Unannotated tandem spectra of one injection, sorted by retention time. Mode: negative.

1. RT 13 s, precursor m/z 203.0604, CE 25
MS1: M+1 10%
{"peaks": [[114.9380,8],[118.9659,9],[156.9985,5],[158.9976,4],[161.0130,100],[201.0451,2],[203.0603,22]]}

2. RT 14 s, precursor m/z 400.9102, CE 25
{"peaks": [[112.9850,53],[174.9564,15],[214.2581,23],[248.9067,14],[264.8784,14],[264.9377,12],[313.1007,47],[331.1100,100],[332.8682,11],[357.0884,79]]}

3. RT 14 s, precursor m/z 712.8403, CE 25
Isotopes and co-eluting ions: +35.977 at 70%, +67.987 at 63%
{"peaks": [[89.9736,8],[112.9849,20],[123.0324,7],[174.9557,24],[217.2114,8],[304.9157,100],[372.9077,16],[440.8279,11],[508.8268,12],[516.1202,8]]}

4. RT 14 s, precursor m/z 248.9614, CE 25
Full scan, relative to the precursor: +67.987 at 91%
{"peaks": [[112.9849,100],[180.9123,26],[180.9240,10],[180.9732,4],[198.9236,2]]}

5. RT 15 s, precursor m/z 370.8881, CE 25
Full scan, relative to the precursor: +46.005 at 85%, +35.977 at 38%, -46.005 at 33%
{"peaks": [[108.9905,12],[166.9241,100],[174.9566,36],[203.0859,14],[217.0287,13],[217.9129,14],[221.2320,12],[234.9126,23],[296.1911,12],[317.6713,15]]}

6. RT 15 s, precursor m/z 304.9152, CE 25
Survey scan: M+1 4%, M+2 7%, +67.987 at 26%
{"peaks": [[146.9608,17],[174.9559,100],[304.9150,3]]}

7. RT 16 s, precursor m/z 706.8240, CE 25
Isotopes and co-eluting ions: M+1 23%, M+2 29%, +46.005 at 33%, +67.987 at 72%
{"peaks": [[104.9532,13],[112.9856,18],[174.9559,30],[213.7741,45],[304.9150,100],[364.8190,15],[422.9602,14],[434.8736,97],[524.9280,16],[603.0494,14]]}

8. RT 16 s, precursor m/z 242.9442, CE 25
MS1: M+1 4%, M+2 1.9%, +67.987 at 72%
{"peaks": [[146.9608,27],[174.9559,100]]}

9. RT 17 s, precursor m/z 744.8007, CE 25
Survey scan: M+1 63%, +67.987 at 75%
{"peaks": [[112.9848,100],[174.9554,58],[404.8656,51],[472.8501,74]]}

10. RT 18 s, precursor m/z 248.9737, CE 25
{"peaks": [[112.9850,94],[180.9122,22],[180.9238,10],[180.9729,2],[198.9222,3],[248.9740,100]]}

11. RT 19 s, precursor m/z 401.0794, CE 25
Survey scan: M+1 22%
{"peaks": [[112.9850,46],[174.9550,12],[180.9723,9],[248.9066,9],[264.8761,13],[264.9368,12],[307.0249,7],[313.0993,42],[331.1101,100],[357.0903,75]]}

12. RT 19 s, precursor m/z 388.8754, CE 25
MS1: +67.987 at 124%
{"peaks": [[132.0147,5],[174.9559,100],[252.9124,10],[276.8965,11],[304.9196,7],[320.8900,6],[379.9089,5]]}

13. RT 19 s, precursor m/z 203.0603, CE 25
{"peaks": [[114.9378,7],[118.9657,11],[146.9607,2],[156.9991,5],[158.9970,4],[161.0129,100],[201.0444,3],[203.0606,21]]}

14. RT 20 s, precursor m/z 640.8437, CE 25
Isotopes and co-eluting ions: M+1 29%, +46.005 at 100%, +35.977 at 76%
{"peaks": [[112.0160,45],[174.9558,46],[300.9055,72],[301.9023,100],[424.3942,45],[436.8795,50],[499.0248,56],[548.9611,48],[607.3579,55]]}

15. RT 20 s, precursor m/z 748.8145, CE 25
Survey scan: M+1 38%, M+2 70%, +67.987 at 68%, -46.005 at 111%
{"peaks": [[89.9530,33],[112.9846,89],[129.9750,31],[213.9927,89],[229.7755,26],[315.7351,39],[408.8741,100],[476.8596,52]]}

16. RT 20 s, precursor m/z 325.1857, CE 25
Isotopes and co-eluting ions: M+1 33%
{"peaks": [[108.9233,10],[126.9047,12],[135.1582,6],[144.9039,9],[146.9604,11],[174.9565,21],[178.9488,10],[188.9499,8],[189.0083,34],[325.1838,100]]}

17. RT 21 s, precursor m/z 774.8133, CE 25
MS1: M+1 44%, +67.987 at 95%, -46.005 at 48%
{"peaks": [[112.9854,55],[174.9568,33],[304.9156,83],[342.3456,23],[434.8743,100]]}

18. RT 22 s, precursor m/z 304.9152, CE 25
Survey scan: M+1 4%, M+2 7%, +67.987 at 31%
{"peaks": [[146.9608,16],[174.9559,100],[304.9150,4]]}

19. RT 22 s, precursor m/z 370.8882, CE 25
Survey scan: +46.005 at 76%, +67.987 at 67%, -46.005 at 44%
{"peaks": [[166.9239,100],[174.9278,14],[174.9566,51],[176.9711,14],[234.9141,32],[285.3168,14]]}

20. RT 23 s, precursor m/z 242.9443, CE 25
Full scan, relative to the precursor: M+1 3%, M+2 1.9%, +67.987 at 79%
{"peaks": [[146.9608,26],[174.9559,100]]}

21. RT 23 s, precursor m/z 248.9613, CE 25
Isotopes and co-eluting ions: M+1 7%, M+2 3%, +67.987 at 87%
{"peaks": [[112.9849,100],[180.9120,22],[180.9234,12],[180.9726,3],[214.1217,2]]}

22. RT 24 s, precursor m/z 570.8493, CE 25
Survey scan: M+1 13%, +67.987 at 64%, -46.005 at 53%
{"peaks": [[145.9872,6],[174.9560,38],[213.9533,16],[278.9117,6],[304.9150,100],[434.8759,42]]}

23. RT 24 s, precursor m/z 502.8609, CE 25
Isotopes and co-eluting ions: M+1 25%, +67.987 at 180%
{"peaks": [[174.9562,51],[213.7545,27],[301.1492,6],[301.9422,9],[304.9154,100],[341.9637,6],[396.6898,7],[409.8672,7],[434.8757,22]]}

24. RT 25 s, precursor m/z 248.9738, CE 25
{"peaks": [[112.9849,89],[180.9121,22],[180.9235,9],[180.9730,3],[198.9233,2],[248.9740,100]]}

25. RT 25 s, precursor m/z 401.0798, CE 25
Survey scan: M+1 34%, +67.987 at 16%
{"peaks": [[112.9849,44],[180.9747,9],[192.0088,8],[248.9078,8],[264.8759,13],[264.9367,11],[313.0997,29],[328.1487,8],[331.1099,100],[357.0902,60]]}

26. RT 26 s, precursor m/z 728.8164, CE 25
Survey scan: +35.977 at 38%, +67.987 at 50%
{"peaks": [[112.9850,70],[149.9876,26],[174.9558,48],[304.9157,100],[320.8913,42],[341.7222,37],[390.3413,31],[596.1443,30]]}

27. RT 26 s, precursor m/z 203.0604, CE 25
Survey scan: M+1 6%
{"peaks": [[114.9379,7],[118.9657,10],[156.9993,4],[158.9975,4],[161.0129,100],[203.0602,23]]}

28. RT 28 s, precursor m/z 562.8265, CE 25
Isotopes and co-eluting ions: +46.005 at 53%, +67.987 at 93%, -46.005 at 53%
{"peaks": [[133.1333,31],[184.8654,31],[205.0344,32],[213.9931,100],[278.9149,67],[288.0309,27],[301.9464,35]]}

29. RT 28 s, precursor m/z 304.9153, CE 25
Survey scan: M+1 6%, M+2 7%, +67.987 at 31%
{"peaks": [[146.9607,17],[174.9559,100],[304.9149,3]]}

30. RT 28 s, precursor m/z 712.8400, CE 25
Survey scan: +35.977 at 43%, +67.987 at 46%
{"peaks": [[102.9560,9],[112.9848,24],[174.9564,24],[301.9455,10],[304.9148,100],[372.9030,15]]}

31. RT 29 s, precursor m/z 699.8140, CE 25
{"peaks": [[112.9848,100],[151.2814,36],[277.5785,41],[304.9162,61],[480.3943,42]]}

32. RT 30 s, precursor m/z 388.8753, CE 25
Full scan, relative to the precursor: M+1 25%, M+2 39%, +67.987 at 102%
{"peaks": [[146.9604,11],[174.9561,100],[184.9515,8],[213.0961,7],[252.9143,10],[276.8978,18]]}

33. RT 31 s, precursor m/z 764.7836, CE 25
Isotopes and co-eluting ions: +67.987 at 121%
{"peaks": [[102.9559,49],[112.9849,100],[174.9552,53],[287.7151,37],[366.4476,47],[633.2108,40]]}

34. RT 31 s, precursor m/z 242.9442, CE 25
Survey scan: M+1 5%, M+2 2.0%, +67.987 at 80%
{"peaks": [[146.9608,27],[174.9559,100]]}

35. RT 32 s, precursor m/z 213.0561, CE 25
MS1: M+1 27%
{"peaks": [[82.9534,5],[166.9940,4],[168.9392,8],[186.9919,4],[196.2534,4],[200.0275,4],[213.0558,100]]}

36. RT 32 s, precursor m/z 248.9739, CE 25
{"peaks": [[112.9849,93],[180.9120,19],[180.9235,9],[180.9730,2],[198.9218,2],[248.9740,100]]}

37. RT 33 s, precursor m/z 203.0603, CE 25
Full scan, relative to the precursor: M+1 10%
{"peaks": [[114.9378,7],[118.9654,8],[146.9609,2],[156.9991,5],[158.9975,4],[161.0129,100],[175.0641,3],[201.0441,2],[203.0602,20]]}

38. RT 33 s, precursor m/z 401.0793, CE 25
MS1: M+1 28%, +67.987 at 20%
{"peaks": [[112.9849,56],[174.9562,12],[213.9134,20],[213.9365,15],[248.9050,19],[264.9388,14],[301.9146,25],[313.1006,39],[331.1096,100],[357.0899,77]]}

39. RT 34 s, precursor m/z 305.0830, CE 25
{"peaks": [[146.9608,18],[174.9559,100],[305.0829,9]]}

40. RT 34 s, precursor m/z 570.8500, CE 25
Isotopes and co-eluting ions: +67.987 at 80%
{"peaks": [[110.8513,6],[174.9557,36],[214.2343,15],[298.8800,6],[301.9035,8],[301.9363,9],[304.9152,100],[405.7850,6],[434.8732,37],[456.9472,6]]}

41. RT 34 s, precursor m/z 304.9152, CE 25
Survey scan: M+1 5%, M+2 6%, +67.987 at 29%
{"peaks": [[146.9608,17],[174.9560,100],[304.9152,3]]}

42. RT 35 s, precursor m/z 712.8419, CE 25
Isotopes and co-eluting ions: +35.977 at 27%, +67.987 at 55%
{"peaks": [[112.9849,27],[174.9556,17],[183.9377,7],[214.2606,21],[294.8914,8],[301.9326,18],[304.9148,100],[372.9029,18],[512.5669,8],[546.7041,8]]}

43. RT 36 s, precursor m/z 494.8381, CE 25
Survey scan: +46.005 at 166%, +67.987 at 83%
{"peaks": [[112.9849,65],[118.1223,52],[174.9567,60],[215.0666,100],[250.2770,51],[290.9356,69],[301.9236,99],[434.1706,71]]}

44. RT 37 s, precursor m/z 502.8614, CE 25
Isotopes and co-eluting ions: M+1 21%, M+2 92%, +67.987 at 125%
{"peaks": [[77.0957,5],[144.8673,5],[174.9562,44],[301.9224,17],[304.9147,100],[434.8735,15]]}

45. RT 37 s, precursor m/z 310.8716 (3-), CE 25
{"peaks": [[146.9608,4],[174.9559,100],[242.9443,9],[282.8792,4],[310.8746,4]]}

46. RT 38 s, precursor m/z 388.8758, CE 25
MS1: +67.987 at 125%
{"peaks": [[78.9517,6],[109.8916,6],[146.9614,7],[174.9558,100],[184.9512,6],[252.9125,8],[258.8051,6],[264.8983,8],[276.8983,7],[301.9315,9]]}

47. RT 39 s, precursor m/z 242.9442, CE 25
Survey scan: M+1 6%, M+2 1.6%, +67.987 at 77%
{"peaks": [[146.9607,27],[174.9559,100]]}

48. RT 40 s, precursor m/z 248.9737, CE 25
{"peaks": [[112.9849,99],[180.9122,21],[180.9238,9],[180.9732,3],[198.9235,2],[213.8546,2],[248.9740,100]]}

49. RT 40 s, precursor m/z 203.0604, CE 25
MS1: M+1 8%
{"peaks": [[114.9382,8],[118.9655,12],[156.9992,4],[158.9971,6],[161.0130,100],[175.0651,3],[201.0451,3],[203.0600,26]]}

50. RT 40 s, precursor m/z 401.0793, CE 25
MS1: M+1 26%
{"peaks": [[112.9851,46],[174.9556,15],[248.9038,13],[264.8735,22],[264.9359,19],[301.9363,11],[313.0995,46],[331.1104,100],[357.0905,55]]}

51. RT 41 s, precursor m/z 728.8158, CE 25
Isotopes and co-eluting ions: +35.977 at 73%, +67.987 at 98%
{"peaks": [[112.9851,100],[132.8799,25],[136.1605,22],[174.9565,58],[180.0636,27],[301.9300,40],[304.9151,79],[388.8922,38]]}

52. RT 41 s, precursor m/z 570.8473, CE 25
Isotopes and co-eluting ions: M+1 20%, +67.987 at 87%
{"peaks": [[174.9562,35],[278.9104,7],[301.9203,11],[304.9153,100],[388.9423,5],[411.0458,5],[434.8751,33]]}

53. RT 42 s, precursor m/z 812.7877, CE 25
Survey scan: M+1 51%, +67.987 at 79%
{"peaks": [[112.9850,83],[216.9739,40],[244.3023,50],[301.9125,100],[567.9684,44]]}

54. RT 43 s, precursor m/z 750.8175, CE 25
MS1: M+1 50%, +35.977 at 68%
{"peaks": [[96.0770,44],[112.9851,83],[138.1345,32],[213.7487,56],[301.9289,100],[342.8941,36],[410.8770,54],[435.3201,33],[478.8676,54],[612.7333,39]]}

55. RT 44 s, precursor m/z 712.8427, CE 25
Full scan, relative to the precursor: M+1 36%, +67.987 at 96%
{"peaks": [[112.9847,19],[174.9566,19],[183.8134,9],[214.9080,21],[221.9176,9],[301.9344,18],[304.9148,100],[372.9054,20],[440.8310,17],[650.3418,10]]}

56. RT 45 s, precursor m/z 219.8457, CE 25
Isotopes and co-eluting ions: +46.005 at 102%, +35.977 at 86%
{"peaks": [[129.8666,2],[160.8418,10],[161.8569,3],[201.8349,2],[219.8457,100]]}

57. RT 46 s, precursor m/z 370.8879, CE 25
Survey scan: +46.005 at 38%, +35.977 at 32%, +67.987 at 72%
{"peaks": [[79.9565,5],[93.0340,45],[128.8532,4],[156.9961,100],[242.9947,5],[254.7705,14],[258.7650,8],[277.0195,31],[312.9283,5],[327.0899,7]]}

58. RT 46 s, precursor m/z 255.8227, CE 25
{"peaks": [[219.8457,100],[255.8229,6]]}

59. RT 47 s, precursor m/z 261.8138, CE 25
{"peaks": [[191.0709,3],[219.8470,6],[223.8399,100],[225.8361,13],[261.8144,8]]}

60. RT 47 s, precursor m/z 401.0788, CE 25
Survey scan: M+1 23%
{"peaks": [[92.9275,3],[107.1366,4],[150.8865,3],[287.0162,3],[287.1205,3],[313.0990,44],[331.1101,100],[331.1548,5],[357.0891,64],[401.0806,5]]}

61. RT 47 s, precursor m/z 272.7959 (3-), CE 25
{"peaks": [[92.9271,19],[94.9242,100],[96.9213,50],[152.8833,25],[154.8804,55],[156.8778,11],[158.9512,6],[212.8394,19],[214.8358,10],[301.9317,3]]}

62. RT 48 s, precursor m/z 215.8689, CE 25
{"peaks": [[90.0270,7],[96.9216,6],[125.8726,92],[127.8695,31],[148.0434,5],[157.8627,100],[159.8596,40],[170.8703,6],[180.0530,14],[180.0679,7]]}

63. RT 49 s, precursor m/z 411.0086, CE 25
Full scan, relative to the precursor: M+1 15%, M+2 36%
{"peaks": [[83.0404,4],[92.9269,4],[94.9246,8],[118.9371,4],[212.0107,5],[275.2392,4],[301.9338,5],[353.0493,42],[375.0321,100],[388.1487,4]]}

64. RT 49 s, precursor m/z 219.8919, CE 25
{"peaks": [[91.0214,22],[92.9273,8],[119.0346,4],[128.0710,8],[129.8670,7],[160.8418,100],[161.8572,6],[162.0420,4],[172.0618,7],[219.8920,29]]}

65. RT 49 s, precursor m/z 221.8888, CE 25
{"peaks": [[94.9243,9],[107.0493,12],[112.9849,42],[162.8388,98],[163.0399,7],[164.0712,21],[177.9119,5],[178.0871,17],[180.0665,100],[221.8892,26]]}

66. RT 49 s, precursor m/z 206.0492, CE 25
{"peaks": [[94.9243,8],[125.8726,97],[146.0453,7],[148.0433,28],[157.8627,100],[160.8417,35],[161.8497,87],[162.9825,9],[168.0664,6],[206.0492,8]]}

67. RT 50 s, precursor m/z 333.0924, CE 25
{"peaks": [[89.0233,4],[92.9270,3],[94.9242,5],[112.9849,100],[129.0551,11],[180.0659,3],[180.9731,7],[192.0487,34],[197.0438,6],[200.9895,3]]}

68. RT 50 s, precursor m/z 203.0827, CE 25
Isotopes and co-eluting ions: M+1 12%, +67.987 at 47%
{"peaks": [[116.0499,39],[130.0657,1],[142.0658,11],[159.0924,21],[168.0666,1],[186.0561,4],[203.0827,100]]}

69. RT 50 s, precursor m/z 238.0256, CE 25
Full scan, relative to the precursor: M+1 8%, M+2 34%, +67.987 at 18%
{"peaks": [[102.9560,18],[163.0403,2],[180.0665,100],[194.0684,2],[202.0486,7],[238.0258,48]]}

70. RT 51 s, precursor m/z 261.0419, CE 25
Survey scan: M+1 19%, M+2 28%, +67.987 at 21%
{"peaks": [[92.9265,2],[116.0496,2],[159.0915,3],[203.0318,3],[203.0526,3],[203.0827,100],[216.8459,3],[225.0648,9],[261.0404,60]]}

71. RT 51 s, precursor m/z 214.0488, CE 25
{"peaks": [[88.0396,15],[89.0234,7],[130.0867,23],[140.0113,29],[146.0456,30],[146.9828,12],[150.0557,16],[152.9954,11],[168.0664,100],[214.0487,69]]}

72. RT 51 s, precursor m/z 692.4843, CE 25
{"peaks": [[102.9557,40],[112.9852,100],[148.9790,36],[157.0120,75],[191.1981,27],[198.0759,30],[201.0381,37],[292.9902,43],[577.6217,32]]}

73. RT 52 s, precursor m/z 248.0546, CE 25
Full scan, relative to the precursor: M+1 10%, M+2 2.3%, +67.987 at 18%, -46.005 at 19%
{"peaks": [[112.9849,12],[163.0399,3],[180.0665,100],[202.0486,23],[248.0548,9]]}

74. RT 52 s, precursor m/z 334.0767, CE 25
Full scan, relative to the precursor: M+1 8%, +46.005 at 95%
{"peaks": [[112.9849,100],[113.9883,5],[130.0618,4],[130.0867,16],[193.0522,3],[198.0503,3],[198.0745,22]]}

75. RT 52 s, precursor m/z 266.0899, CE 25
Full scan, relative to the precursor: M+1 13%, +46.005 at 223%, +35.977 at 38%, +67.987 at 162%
{"peaks": [[89.0236,11],[100.0396,10],[101.0236,27],[112.9848,14],[115.0201,100],[119.0343,48],[130.0617,9],[130.0868,12],[134.0466,42],[198.0747,13]]}

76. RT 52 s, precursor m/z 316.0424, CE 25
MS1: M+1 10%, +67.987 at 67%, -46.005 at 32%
{"peaks": [[89.0238,5],[112.9848,35],[164.0713,7],[180.0665,100],[184.0545,4],[202.0487,69],[216.1076,4],[220.0598,5],[248.0547,99],[270.0370,22]]}

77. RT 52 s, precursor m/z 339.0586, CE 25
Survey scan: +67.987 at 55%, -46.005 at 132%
{"peaks": [[102.9561,54],[112.9849,33],[118.0502,45],[203.0513,7],[203.0828,100],[215.7869,9],[225.0649,89],[271.0406,7],[271.0706,95],[293.0536,16]]}

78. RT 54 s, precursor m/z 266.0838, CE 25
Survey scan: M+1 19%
{"peaks": [[89.0237,4],[100.0397,4],[101.0235,9],[112.9848,6],[115.0201,76],[119.0343,17],[130.0865,4],[134.0466,15],[198.0744,4],[266.0851,100]]}

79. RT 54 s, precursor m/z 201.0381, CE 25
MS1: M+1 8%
{"peaks": [[89.0236,100],[201.0383,9]]}

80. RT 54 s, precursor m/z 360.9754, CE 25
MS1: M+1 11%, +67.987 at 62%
{"peaks": [[89.0236,25],[112.9848,17],[157.0115,100],[224.9997,5],[225.0643,2]]}

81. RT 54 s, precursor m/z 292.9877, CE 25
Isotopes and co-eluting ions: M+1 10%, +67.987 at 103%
{"peaks": [[89.0236,92],[112.9849,26],[157.0116,100],[181.0507,4],[225.0648,15],[236.1065,3]]}

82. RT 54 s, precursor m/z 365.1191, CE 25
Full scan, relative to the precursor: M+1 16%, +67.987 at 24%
{"peaks": [[112.9850,88],[114.0377,17],[128.9590,9],[149.0603,25],[169.0980,85],[250.0548,13],[255.1146,38],[271.0771,47],[287.1416,100],[365.1152,40]]}

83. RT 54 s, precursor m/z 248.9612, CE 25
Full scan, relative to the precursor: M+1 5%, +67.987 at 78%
{"peaks": [[79.9564,3],[112.9849,100],[155.9882,3],[181.0508,4],[181.0699,3],[203.0828,5]]}

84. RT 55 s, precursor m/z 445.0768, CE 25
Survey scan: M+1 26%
{"peaks": [[89.0236,19],[93.0337,48],[112.9846,16],[157.0114,83],[245.0618,10],[259.0771,14],[271.0771,28],[287.0722,61],[288.0800,67],[445.0768,100]]}

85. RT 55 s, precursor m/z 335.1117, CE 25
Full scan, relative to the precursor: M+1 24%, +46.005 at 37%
{"peaks": [[112.9849,100],[114.9896,9],[158.0275,9],[163.0873,12],[196.0437,43],[211.0907,11],[259.0957,15],[293.0983,8],[303.0829,23],[335.1102,16]]}

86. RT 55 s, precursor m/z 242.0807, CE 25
{"peaks": [[78.9579,12],[89.0236,97],[130.0867,26],[152.9951,9],[168.0427,29],[174.9554,15],[181.1592,21],[224.1666,7],[225.1501,69],[242.0800,100]]}

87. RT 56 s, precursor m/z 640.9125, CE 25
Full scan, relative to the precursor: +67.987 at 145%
{"peaks": [[79.9452,17],[88.0601,17],[112.9850,42],[157.0111,100],[201.0384,67],[213.9473,55],[224.9993,23],[292.9880,23],[620.7937,21]]}

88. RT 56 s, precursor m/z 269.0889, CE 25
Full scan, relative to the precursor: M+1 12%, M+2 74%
{"peaks": [[89.0235,100],[113.0239,2],[126.9043,4],[157.0112,3],[182.8517,2],[201.0384,10]]}

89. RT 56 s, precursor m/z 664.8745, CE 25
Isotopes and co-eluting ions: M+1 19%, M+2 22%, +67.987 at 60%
{"peaks": [[89.0239,16],[112.9849,42],[157.0115,100],[225.0006,29],[248.9618,16],[292.9874,52],[417.0847,8],[496.2507,8],[538.7779,9]]}

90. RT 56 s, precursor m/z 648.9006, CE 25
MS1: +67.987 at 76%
{"peaks": [[89.0241,17],[112.9850,30],[157.0116,100],[225.0006,15],[248.9615,30],[292.9891,34],[316.9519,17],[399.3482,15],[556.2223,15],[645.2261,15]]}

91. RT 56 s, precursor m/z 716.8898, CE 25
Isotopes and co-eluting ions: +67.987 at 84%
{"peaks": [[89.0241,24],[112.9850,50],[152.1031,18],[157.0114,100],[292.9873,39],[641.1975,26]]}

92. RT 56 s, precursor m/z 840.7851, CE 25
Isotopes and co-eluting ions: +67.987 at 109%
{"peaks": [[89.0237,58],[112.9850,89],[157.0112,95],[201.0386,32],[248.9604,100],[266.7321,31],[316.9509,52],[393.9982,28],[588.3040,35],[698.3869,37]]}

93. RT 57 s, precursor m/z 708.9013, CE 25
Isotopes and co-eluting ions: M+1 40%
{"peaks": [[89.0234,31],[112.9848,37],[136.0070,23],[146.9821,27],[157.0115,100],[201.0379,56],[421.9042,31],[459.5000,29],[500.1267,25],[691.0804,27]]}

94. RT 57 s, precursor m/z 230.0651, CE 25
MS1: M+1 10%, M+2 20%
{"peaks": [[89.0236,35],[118.0503,100],[186.0381,4],[230.0652,21]]}

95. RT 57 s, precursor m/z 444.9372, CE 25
{"peaks": [[89.0235,23],[93.0338,50],[112.9847,17],[157.0114,100],[225.0005,11],[245.0605,7],[259.0775,16],[271.0775,26],[287.0721,70],[288.0800,75]]}

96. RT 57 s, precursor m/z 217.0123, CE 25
{"peaks": [[89.0236,100],[105.0186,8],[148.9801,5],[149.0470,3],[175.0651,10],[214.8102,8]]}

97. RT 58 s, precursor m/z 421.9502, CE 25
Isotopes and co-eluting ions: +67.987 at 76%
{"peaks": [[112.9855,22],[118.0504,42],[186.0388,100],[217.9208,21],[270.0374,34]]}

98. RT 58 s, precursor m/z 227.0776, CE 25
{"peaks": [[89.0235,8],[115.9204,9],[126.9041,7],[130.9827,13],[158.9784,53],[181.0717,100],[207.0565,7]]}

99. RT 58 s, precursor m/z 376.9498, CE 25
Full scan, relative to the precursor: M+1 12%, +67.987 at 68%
{"peaks": [[89.0237,26],[104.9533,5],[112.9851,16],[157.0117,100],[197.7846,4],[215.0748,8],[225.0000,9],[301.9082,5],[309.0556,4],[316.9305,8]]}

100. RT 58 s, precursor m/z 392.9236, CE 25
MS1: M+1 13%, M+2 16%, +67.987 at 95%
{"peaks": [[89.0238,32],[96.9331,7],[102.9566,10],[104.9533,19],[112.9851,25],[157.0115,100],[214.0653,20],[225.0002,8],[265.0115,7],[301.9061,13]]}

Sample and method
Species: Homo sapiens
MS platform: ABI Sciex 6600 TripleTOF
Strain: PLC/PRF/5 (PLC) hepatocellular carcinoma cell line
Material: Cultured cells
Genotype: wild type
This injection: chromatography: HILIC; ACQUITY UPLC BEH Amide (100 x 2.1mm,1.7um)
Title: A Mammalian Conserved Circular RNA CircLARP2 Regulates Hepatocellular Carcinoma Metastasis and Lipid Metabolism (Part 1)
